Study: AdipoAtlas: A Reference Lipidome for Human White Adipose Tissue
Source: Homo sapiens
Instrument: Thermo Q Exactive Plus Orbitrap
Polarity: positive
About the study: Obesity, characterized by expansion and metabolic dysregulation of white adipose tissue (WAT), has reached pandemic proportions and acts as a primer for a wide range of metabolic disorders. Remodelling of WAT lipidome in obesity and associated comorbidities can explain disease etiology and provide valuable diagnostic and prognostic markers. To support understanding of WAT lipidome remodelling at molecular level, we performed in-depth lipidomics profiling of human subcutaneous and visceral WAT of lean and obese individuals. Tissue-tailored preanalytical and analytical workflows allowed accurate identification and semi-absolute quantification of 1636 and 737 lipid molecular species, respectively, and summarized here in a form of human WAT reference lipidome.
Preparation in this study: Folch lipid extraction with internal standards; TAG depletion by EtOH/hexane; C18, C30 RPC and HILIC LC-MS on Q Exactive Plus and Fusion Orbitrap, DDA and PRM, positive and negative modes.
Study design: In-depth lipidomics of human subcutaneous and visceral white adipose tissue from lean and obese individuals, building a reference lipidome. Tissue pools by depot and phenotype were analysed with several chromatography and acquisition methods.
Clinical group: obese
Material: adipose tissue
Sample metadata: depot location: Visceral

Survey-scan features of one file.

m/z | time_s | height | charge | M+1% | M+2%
820.621 | 1120 | 1.2e6 | 1 | 51 | -
770.569 | 1120 | 1.0e6 | 1 | 45 | 16
776.606 | 1120 | 9.0e5 | - | - | -
1208.002 | 1120 | 8.8e5 | - | - | -
822.637 | 1120 | 8.2e5 | 1 | 69 | -
683.483 | 1120 | 7.5e5 | 1 | 42 | -
631.469 | 1120 | 4.8e6 | 1 | 47 | 7
593.514 | 1120 | 3.9e6 | 1 | 45 | 9
728.558 | 1120 | 2.8e6 | 1 | 52 | 12
664.587 | 1120 | 1.7e6 | 1 | 52 | -
572.525 | 1120 | 1.3e6 | - | - | -
639.575 | 1120 | 6.2e5 | 1 | 34 | -
824.615 | 1120 | 5.0e5 | 1 | 56 | -
619.529 | 1121 | 4.2e6 | 1 | 39 | 11
657.485 | 1121 | 3.4e6 | 1 | 46 | 7
537.488 | 1121 | 1.1e6 | - | - | -
771.635 | 1121 | 1.0e6 | - | - | -
263.237 | 1121 | 8.4e5 | 1 | 23 | -
430.380 | 1121 | 7.9e5 | 1 | 37 | -
750.540 | 1121 | 4.9e5 | - | - | -
1234.018 | 1121 | 7.5e5 | 1 | 104 | -
1209.005 | 1121 | 6.1e5 | - | - | -
610.567 | 1122 | 7.0e5 | - | - | -
573.528 | 1122 | 6.2e5 | - | - | -
338.277 | 1122 | 1.5e6 | - | - | -
779.577 | 1122 | 6.2e5 | - | - | -
775.543 | 1123 | 1.1e6 | - | - | -
214.084 | 1123 | 1.4e6 | - | - | -
774.540 | 1125 | 2.1e6 | - | - | -
778.574 | 1126 | 1.2e6 | - | - | -
796.522 | 1126 | 4.7e5 | 1 | 45 | -
722.596 | 1126 | 1.3e6 | 1 | 19 | -
146.980 | 1127 | 3.1e6 | - | - | -
125.986 | 1127 | 9.4e5 | - | - | -
177.055 | 1128 | 2.2e6 | - | - | -
223.096 | 1128 | 1.2e6 | - | - | -
141.000 | 1129 | 4.3e6 | - | - | -
177.055 | 1130 | 2.1e6 | - | - | -
798.627 | 1130 | 5.2e5 | - | - | -
665.511 | 1130 | 5.1e5 | 1 | 49 | -
545.508 | 1130 | 5.1e5 | - | - | -
768.588 | 1131 | 2.6e6 | 1 | 46 | -
588.532 | 1131 | 2.0e6 | - | - | -
566.551 | 1131 | 2.0e6 | 1 | 40 | -
742.572 | 1131 | 1.6e6 | 1 | 48 | -
758.221 | 1131 | 1.3e6 | 1 | 61 | 46
214.084 | 1131 | 1.7e6 | - | - | -
548.540 | 1131 | 7.9e5 | - | - | -
818.603 | 1131 | 6.8e5 | - | - | -
146.980 | 1132 | 3.4e6 | - | - | -
589.536 | 1133 | 8.6e5 | 1 | 21 | -
103.956 | 1134 | 1.2e6 | - | - | -
226.951 | 1135 | 9.9e5 | - | - | -
796.621 | 1135 | 5.1e6 | 1 | 52 | -
102.092 | 1135 | 3.9e6 | - | - | -
838.631 | 1135 | 3.0e6 | - | - | -
792.587 | 1135 | 3.0e6 | 1 | 44 | -
800.616 | 1135 | 1.1e6 | - | - | -
668.530 | 1135 | 8.0e5 | - | - | -
663.575 | 1135 | 7.8e5 | - | - | -
751.544 | 1135 | 6.6e5 | - | - | -
860.613 | 1135 | 5.1e5 | - | - | -
114.092 | 1137 | 1.6e6 | - | - | -
801.619 | 1137 | 5.8e5 | - | - | -
728.558 | 1137 | 5.4e6 | 1 | 48 | 12
667.527 | 1137 | 1.7e6 | - | - | -
839.635 | 1137 | 1.6e6 | - | - | -
662.571 | 1137 | 1.5e6 | - | - | -
750.540 | 1137 | 1.2e6 | - | - | -
605.584 | 1137 | 1.1e6 | - | - | -
666.579 | 1137 | 8.2e5 | 1 | 58 | -
570.547 | 1137 | 7.3e5 | 1 | 38 | -
644.597 | 1137 | 6.0e5 | 1 | 39 | -
732.589 | 1137 | 5.1e5 | - | - | -
578.483 | 1137 | 5.0e5 | - | - | -
798.636 | 1138 | 5.0e5 | 1 | 68 | -
214.095 | 1138 | 1.4e6 | - | - | -
603.496 | 1140 | 3.9e6 | - | - | -
592.566 | 1140 | 1.8e6 | 1 | 42 | 10
214.084 | 1140 | 1.4e6 | - | - | -
619.470 | 1140 | 6.3e5 | 1 | 38 | -
606.588 | 1140 | 4.8e5 | - | - | -
614.548 | 1140 | 2.2e6 | 1 | 42 | 11
563.503 | 1140 | 1.9e6 | 1 | 41 | -
577.480 | 1140 | 1.3e6 | - | - | -
537.488 | 1140 | 1.1e6 | 1 | 37 | -
630.514 | 1140 | 7.3e5 | 1 | 21 | -
574.556 | 1140 | 6.9e5 | 1 | 44 | -
288.922 | 1140 | 4.8e5 | - | - | -
121.966 | 1141 | 5.4e5 | - | - | -
177.055 | 1141 | 2.5e6 | - | - | -
629.511 | 1142 | 1.8e6 | - | - | -
604.499 | 1142 | 1.4e6 | - | - | -
835.656 | 1142 | 1.1e6 | - | - | -
592.499 | 1142 | 7.6e5 | - | - | -
299.258 | 1142 | 7.3e5 | - | - | -
589.519 | 1142 | 6.6e5 | 1 | 44 | -
624.556 | 1143 | 1.9e6 | 1 | 48 | -
184.073 | 1143 | 1.6e6 | - | - | -
125.986 | 1143 | 9.1e5 | - | - | -
598.540 | 1143 | 3.3e6 | 1 | 38 | 9
901.637 | 1144 | 8.9e5 | 1 | 51 | -
969.713 | 1144 | 8.0e5 | - | - | -
591.496 | 1144 | 1.9e6 | - | - | -
223.096 | 1145 | 1.3e6 | - | - | -
836.613 | 1145 | 6.5e5 | 1 | 56 | -
552.506 | 1145 | 6.4e5 | 1 | 24 | -
834.653 | 1145 | 4.0e6 | - | - | -
942.694 | 1145 | 2.8e6 | 1 | 61 | 19
968.709 | 1145 | 1.3e6 | - | - | -
587.544 | 1145 | 8.0e5 | - | - | -
849.606 | 1145 | 7.5e5 | - | - | -
814.631 | 1146 | 4.8e6 | 1 | 61 | 14
184.073 | 1146 | 2.6e6 | 1 | 7 | -
964.675 | 1146 | 5.3e5 | 1 | 71 | -
146.980 | 1148 | 3.1e6 | - | - | -
159.030 | 1148 | 1.0e6 | - | - | -
184.073 | 1148 | 2.4e6 | - | - | -
214.095 | 1148 | 1.4e6 | - | - | -
160.023 | 1149 | 8.1e5 | - | - | -
214.084 | 1149 | 1.7e6 | - | - | -
796.108 | 1150 | 7.6e5 | - | - | -
797.593 | 1152 | 6.0e5 | 2 | 50 | -
214.084 | 1153 | 1.8e6 | - | - | -
184.073 | 1153 | 3.4e6 | - | - | -
791.625 | 1153 | 2.9e6 | - | - | -
146.980 | 1153 | 2.8e6 | - | - | -
754.574 | 1153 | 1.3e6 | - | - | -
826.571 | 1153 | 1.1e6 | 1 | 46 | -
758.605 | 1153 | 9.4e5 | 1 | 60 | -
811.099 | 1153 | 8.1e5 | - | - | -
788.577 | 1153 | 6.3e5 | - | - | -
107.049 | 1154 | 5.8e5 | - | - | -
548.503 | 1155 | 4.1e6 | 1 | 39 | -
755.577 | 1155 | 6.5e5 | - | - | -
809.618 | 1155 | 5.9e5 | 2 | 57 | -
475.414 | 1155 | 5.0e5 | - | - | -
688.587 | 1156 | 7.2e5 | - | - | -
746.569 | 1157 | 4.4e6 | - | - | -
878.585 | 1157 | 2.5e6 | - | - | -
784.582 | 1157 | 2.1e6 | 1 | 47 | -
812.602 | 1157 | 1.5e6 | 1 | 18 | -
809.116 | 1157 | 5.8e5 | - | - | -
662.571 | 1157 | 1.0e6 | 1 | 41 | -
788.663 | 1157 | 5.7e5 | 1 | 28 | -
146.980 | 1158 | 3.1e6 | - | - | -
807.634 | 1158 | 5.5e6 | 1 | 50 | -
747.572 | 1158 | 1.9e6 | 1 | 26 | -
879.588 | 1158 | 1.3e6 | 1 | 29 | -
361.273 | 1158 | 1.0e6 | 1 | 27 | -
875.621 | 1158 | 5.2e5 | - | - | -
918.694 | 1159 | 9.8e5 | 1 | 71 | 25
768.551 | 1159 | 7.2e5 | - | - | -
644.561 | 1159 | 1.4e6 | 1 | 49 | -
667.527 | 1159 | 5.2e5 | - | - | -
619.549 | 1160 | 1.7e6 | - | - | -
618.545 | 1162 | 3.9e6 | - | - | -
119.086 | 1162 | 5.0e5 | - | - | -
159.030 | 1162 | 1.1e6 | - | - | -
601.518 | 1162 | 8.3e5 | - | - | -
146.980 | 1163 | 3.0e6 | - | - | -
623.501 | 1164 | 4.2e6 | 1 | 36 | -
177.055 | 1164 | 2.5e6 | - | - | -
649.516 | 1165 | 1.4e6 | 1 | 40 | -
639.474 | 1165 | 8.8e5 | 1 | 51 | -
573.485 | 1166 | 1.8e6 | 1 | 41 | -
311.258 | 1166 | 1.2e6 | - | - | -
226.951 | 1167 | 1.4e6 | - | - | -
236.071 | 1167 | 6.3e5 | - | - | -
223.096 | 1168 | 1.3e6 | - | - | -
568.530 | 1168 | 1.1e6 | - | - | -
141.000 | 1168 | 5.0e6 | - | - | -
288.922 | 1168 | 6.3e5 | - | - | -
821.650 | 1169 | 5.2e5 | - | - | -
146.980 | 1170 | 3.3e6 | - | - | -
159.011 | 1170 | 2.1e6 | - | - | -
240.268 | 1170 | 6.6e5 | - | - | -
651.532 | 1170 | 6.3e5 | - | - | -
575.501 | 1170 | 6.0e5 | 1 | 38 | -
640.588 | 1170 | 5.0e5 | - | - | -
214.095 | 1171 | 1.5e6 | - | - | -
141.000 | 1172 | 4.8e6 | - | - | -
118.065 | 1172 | 2.0e6 | - | - | -
214.085 | 1172 | 1.2e6 | - | - | -
215.096 | 1172 | 5.7e5 | - | - | -
659.501 | 1173 | 2.5e6 | - | - | -
831.694 | 1173 | 7.8e5 | - | - | -
596.561 | 1173 | 7.7e5 | 1 | 59 | -
776.616 | 1173 | 6.2e5 | - | - | -
963.723 | 1173 | 5.2e5 | 1 | 32 | -
798.637 | 1173 | 5.1e5 | - | - | -
780.589 | 1173 | 1.4e6 | 1 | 59 | -
612.584 | 1173 | 6.3e5 | - | - | -
159.011 | 1174 | 2.3e6 | - | - | -
214.095 | 1174 | 1.3e6 | - | - | -
667.606 | 1174 | 6.6e5 | - | - | -
553.519 | 1174 | 5.2e5 | 1 | 50 | -
214.084 | 1174 | 1.6e6 | - | - | -
625.558 | 1175 | 8.9e5 | - | - | -
629.550 | 1175 | 6.1e5 | - | - | -
577.500 | 1175 | 4.9e5 | - | - | -
622.548 | 1175 | 1.6e6 | 1 | 37 | -
570.545 | 1175 | 1.1e6 | 1 | 39 | -
962.720 | 1175 | 6.0e5 | - | - | -
638.542 | 1175 | 5.5e5 | - | - | -
596.533 | 1176 | 3.8e6 | 1 | 23 | 5
662.511 | 1176 | 1.4e6 | - | - | -
685.498 | 1176 | 1.4e6 | - | - | -
612.582 | 1176 | 9.6e5 | 1 | 41 | -
832.697 | 1176 | 5.3e5 | - | - | -
621.564 | 1176 | 4.7e5 | - | - | -
646.576 | 1176 | 1.9e6 | 1 | 59 | 13
936.704 | 1176 | 9.3e5 | 1 | 84 | 27
1240.056 | 1176 | 8.2e5 | - | - | -
627.534 | 1176 | 5.1e5 | 1 | 61 | -
616.568 | 1176 | 4.9e5 | - | - | -
896.712 | 1176 | 4.8e5 | 1 | 82 | -
605.541 | 1177 | 5.0e6 | - | - | -
621.545 | 1177 | 3.7e6 | - | - | -
667.526 | 1177 | 2.1e6 | - | - | -
648.543 | 1177 | 1.3e6 | 1 | 19 | -
988.726 | 1177 | 5.4e5 | - | - | -
1264.064 | 1177 | 4.8e5 | - | - | -
620.561 | 1177 | 9.1e5 | - | - | -
141.000 | 1178 | 4.4e6 | - | - | -
337.273 | 1178 | 1.9e6 | 1 | 24 | -
214.095 | 1178 | 1.4e6 | - | - | -
612.521 | 1178 | 4.8e5 | - | - | -
615.565 | 1178 | 3.0e6 | - | - | -
624.555 | 1178 | 2.0e6 | - | - | -
215.089 | 1178 | 1.8e6 | - | - | -
160.023 | 1178 | 8.8e5 | - | - | -
644.590 | 1178 | 7.5e5 | - | - | -
666.603 | 1179 | 1.4e6 | - | - | -
569.514 | 1179 | 1.3e6 | - | - | -
552.571 | 1179 | 8.6e5 | - | - | -
1212.033 | 1179 | 2.7e6 | 1 | 80 | 38
986.720 | 1179 | 1.6e6 | 1 | 71 | -
1241.059 | 1179 | 1.3e6 | 1 | 94 | -
341.305 | 1179 | 8.4e5 | - | - | -
1187.021 | 1179 | 7.8e5 | 1 | 41 | -
153.137 | 1179 | 5.6e5 | - | - | -
663.514 | 1179 | 5.6e5 | - | - | -
825.683 | 1179 | 5.3e5 | - | - | -
633.485 | 1180 | 4.6e6 | 1 | 48 | 10
594.545 | 1180 | 4.4e6 | 1 | 49 | 9
146.980 | 1180 | 3.2e6 | - | - | -
1238.049 | 1180 | 1.9e6 | 1 | 90 | -
669.613 | 1180 | 7.7e5 | - | - | -
711.514 | 1180 | 6.3e5 | - | - | -
660.504 | 1180 | 1.3e6 | 1 | 19 | -
761.653 | 1180 | 1.2e6 | 1 | 67 | -
668.530 | 1180 | 9.2e5 | - | - | -
599.501 | 1180 | 8.8e5 | - | - | -
686.502 | 1180 | 5.7e5 | 1 | 22 | -
688.587 | 1180 | 4.7e5 | 1 | 40 | -
171.149 | 1181 | 8.3e5 | - | - | -
508.509 | 1181 | 5.6e5 | 1 | 49 | -
1186.018 | 1181 | 8.3e5 | - | - | -
141.000 | 1182 | 4.5e6 | - | - | -
105.954 | 1183 | 5.7e5 | - | - | -
114.092 | 1184 | 1.7e6 | - | - | -
640.588 | 1184 | 7.4e5 | - | - | -
664.587 | 1185 | 2.8e6 | 1 | 46 | -
214.084 | 1185 | 1.7e6 | - | - | -
630.618 | 1185 | 7.6e5 | 1 | 53 | -
607.469 | 1185 | 7.1e5 | 1 | 40 | -
600.569 | 1186 | 2.6e6 | 1 | 42 | 9
121.122 | 1186 | 1.2e6 | - | - | -
832.240 | 1186 | 7.1e5 | - | - | -
288.922 | 1186 | 6.8e5 | - | - | -
596.561 | 1186 | 5.6e5 | 1 | 42 | -
833.240 | 1186 | 6.3e5 | 1 | 81 | 34
166.011 | 1186 | 5.8e5 | - | - | -
669.542 | 1187 | 2.5e6 | 1 | 49 | 13
164.013 | 1187 | 1.1e6 | - | - | -
601.517 | 1188 | 6.9e5 | 1 | 45 | -
962.720 | 1188 | 5.5e5 | - | - | -
214.084 | 1189 | 1.5e6 | - | - | -
125.986 | 1189 | 1.1e6 | - | - | -
795.634 | 1189 | 1.2e6 | 1 | 50 | -
141.000 | 1191 | 5.3e6 | - | - | -
146.980 | 1191 | 3.3e6 | - | - | -
620.597 | 1192 | 1.2e6 | 1 | 45 | -
103.956 | 1192 | 1.2e6 | - | - | -
972.734 | 1192 | 1.1e6 | - | - | -
177.055 | 1193 | 2.6e6 | - | - | -
223.096 | 1193 | 1.4e6 | - | - | -
125.986 | 1193 | 1.2e6 | - | - | -
730.574 | 1194 | 2.9e6 | 1 | 44 | 12
821.650 | 1194 | 2.0e6 | - | - | -
994.715 | 1194 | 1.5e6 | 1 | 60 | 20
775.659 | 1194 | 8.5e5 | - | - | -
794.603 | 1194 | 8.3e5 | 1 | 48 | -
752.556 | 1194 | 7.1e5 | - | - | -
973.737 | 1194 | 6.0e5 | - | - | -
1130.753 | 1194 | 5.0e5 | 1 | 50 | 25
772.621 | 1194 | 5.8e6 | 1 | 50 | 11
802.631 | 1194 | 5.9e5 | - | - | -
850.668 | 1194 | 5.8e5 | 1 | 56 | 20
565.519 | 1194 | 5.7e5 | - | - | -
600.556 | 1195 | 6.1e5 | 1 | 39 | -
628.602 | 1196 | 3.8e6 | 1 | 46 | -
684.569 | 1196 | 1.7e6 | 1 | 43 | -
1314.201 | 1196 | 1.0e6 | 1 | 94 | 45
626.572 | 1196 | 1.0e6 | - | - | -
631.527 | 1196 | 1.0e6 | - | - | -
822.653 | 1196 | 8.6e5 | - | - | -
605.511 | 1198 | 7.6e5 | 1 | 45 | -
177.055 | 1200 | 2.5e6 | - | - | -
141.000 | 1200 | 5.1e6 | - | - | -
102.092 | 1201 | 4.0e6 | - | - | -
214.084 | 1201 | 1.5e6 | - | - | -
616.564 | 1202 | 1.2e6 | 1 | 41 | 10
146.980 | 1203 | 3.1e6 | - | - | -
184.073 | 1203 | 1.4e6 | - | - | -
576.571 | 1203 | 7.3e5 | - | - | -
595.585 | 1204 | 9.3e5 | - | - | -
813.644 | 1204 | 4.8e5 | - | - | -
159.011 | 1205 | 2.4e6 | - | - | -
214.095 | 1205 | 1.9e6 | - | - | -
118.065 | 1205 | 2.0e6 | - | - | -
184.073 | 1205 | 1.7e6 | - | - | -
426.319 | 1205 | 6.1e5 | - | - | -
774.637 | 1206 | 3.3e6 | 1 | 48 | 14
903.653 | 1206 | 3.0e6 | 1 | 52 | 15
748.621 | 1206 | 2.5e6 | 1 | 42 | 11
594.582 | 1206 | 1.9e6 | - | - | -
851.639 | 1206 | 1.5e6 | 1 | 54 | -
824.652 | 1206 | 5.8e5 | - | - | -
968.700 | 1206 | 5.0e5 | 1 | 57 | -
946.721 | 1206 | 4.8e5 | 1 | 77 | 22
836.167 | 1207 | 1.2e6 | 1 | 21 | -
214.084 | 1207 | 1.5e6 | - | - | -
214.085 | 1208 | 1.4e6 | - | - | -
125.986 | 1208 | 1.1e6 | - | - | -
620.597 | 1209 | 5.1e6 | 1 | 40 | -
642.579 | 1209 | 3.5e6 | 1 | 42 | -
602.587 | 1209 | 1.9e6 | 1 | 36 | 10
970.725 | 1209 | 1.7e6 | 1 | 69 | 25
146.980 | 1210 | 3.1e6 | - | - | -
626.571 | 1211 | 9.2e5 | 1 | 41 | -
920.709 | 1211 | 8.3e5 | 1 | 70 | 18
771.609 | 1211 | 5.8e5 | - | - | -
792.670 | 1211 | 5.6e5 | - | - | -
832.663 | 1212 | 7.0e5 | 1 | 54 | -
184.073 | 1213 | 2.0e6 | 1 | 7 | -
766.655 | 1213 | 7.9e5 | - | - | -
146.980 | 1214 | 3.2e6 | - | - | -
214.084 | 1214 | 1.6e6 | - | - | -
839.699 | 1214 | 5.6e5 | - | - | -
184.073 | 1215 | 1.4e6 | - | - | -
160.023 | 1215 | 6.9e5 | - | - | -
146.980 | 1215 | 2.9e6 | - | - | -
118.065 | 1216 | 1.9e6 | - | - | -
141.000 | 1217 | 5.0e6 | - | - | -
214.095 | 1217 | 1.4e6 | - | - | -
184.073 | 1218 | 1.9e6 | - | - | -
159.030 | 1219 | 1.0e6 | - | - | -
823.159 | 1219 | 1.1e6 | 1 | 18 | -
184.073 | 1220 | 2.3e6 | - | - | -
878.641 | 1220 | 1.1e6 | - | - | -
186.044 | 1221 | 1.1e6 | - | - | -
219.174 | 1221 | 9.5e5 | - | - | -
822.657 | 1221 | 8.3e5 | - | - | -
826.627 | 1221 | 5.4e5 | 1 | 34 | -
177.055 | 1221 | 2.7e6 | - | - | -
214.084 | 1222 | 1.7e6 | - | - | -
946.725 | 1222 | 6.7e5 | - | - | -
160.023 | 1223 | 8.4e5 | - | - | -
810.152 | 1223 | 7.9e5 | - | - | -
823.661 | 1224 | 4.9e5 | - | - | -
816.647 | 1224 | 1.2e6 | 1 | 53 | -
877.637 | 1225 | 2.3e6 | - | - | -
827.699 | 1225 | 1.5e6 | 1 | 51 | -
825.624 | 1225 | 9.8e5 | - | - | -
508.545 | 1225 | 6.0e5 | 1 | 45 | -
634.613 | 1225 | 5.8e5 | - | - | -
784.666 | 1225 | 5.4e5 | 1 | 46 | -
806.647 | 1226 | 9.9e5 | 1 | 59 | 16
177.055 | 1227 | 2.8e6 | - | - | -
223.096 | 1228 | 1.4e6 | - | - | -
214.095 | 1228 | 1.3e6 | - | - | -
646.577 | 1229 | 5.3e5 | - | - | -
214.085 | 1230 | 1.5e6 | - | - | -
159.011 | 1231 | 2.1e6 | - | - | -
651.532 | 1231 | 7.4e5 | 1 | 44 | -
597.565 | 1231 | 7.7e5 | 1 | 20 | -
617.490 | 1231 | 7.0e5 | 1 | 43 | -
601.517 | 1233 | 3.4e6 | 1 | 39 | -
596.561 | 1233 | 1.8e6 | - | - | -
240.268 | 1233 | 6.9e5 | - | - | -
339.289 | 1234 | 1.8e6 | 1 | 26 | -
313.274 | 1234 | 7.3e5 | 1 | 24 | -
790.632 | 1234 | 5.6e5 | 1 | 52 | -
816.704 | 1234 | 9.6e5 | - | - | -
575.501 | 1234 | 8.9e5 | 1 | 46 | -
629.548 | 1236 | 5.7e5 | - | - | -
630.579 | 1236 | 7.8e5 | 1 | 43 | 35
964.736 | 1236 | 5.7e5 | - | - | -
